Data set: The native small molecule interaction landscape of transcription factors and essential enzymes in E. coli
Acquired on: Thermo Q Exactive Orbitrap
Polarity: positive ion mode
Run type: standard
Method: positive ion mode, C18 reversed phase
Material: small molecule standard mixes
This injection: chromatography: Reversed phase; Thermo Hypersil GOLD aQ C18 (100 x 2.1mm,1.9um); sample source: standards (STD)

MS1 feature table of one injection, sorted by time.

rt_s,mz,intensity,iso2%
144,338.150,1.2e5,-
144,519.241,8.2e4,-
144,363.827,6.5e4,-
144,323.915,4.9e4,-
144,227.975,3.8e4,-
144,162.833,2.9e4,-
144,216.889,1.9e4,-
145,254.844,2.7e5,-
145,250.893,1.7e5,-
145,363.050,1.5e5,-
145,177.864,1.2e5,-
145,181.096,1.1e5,-
145,236.833,9.2e4,-
145,328.900,7.7e4,-
145,170.990,6.9e4,-
145,293.165,6.6e4,-
145,159.068,6.4e4,-
145,304.905,5.9e4,-
145,290.889,4.8e4,-
145,218.995,4.6e4,-
145,219.868,4.6e4,-
145,378.814,4.1e4,-
145,232.883,4.0e4,-
145,542.754,3.8e4,-
145,174.961,3.8e4,-
145,306.920,3.7e4,-
145,167.073,3.6e4,-
145,345.873,3.4e4,-
145,310.859,3.1e4,-
145,247.902,2.8e4,-
146,267.149,3.3e5,-
146,277.170,3.1e5,-
146,244.867,2.2e5,-
146,230.890,1.7e5,-
146,201.865,1.7e5,-
146,196.796,1.1e5,-
146,171.101,1.1e5,-
146,165.051,9.4e4,-
146,263.901,8.8e4,-
146,266.959,6.7e4,-
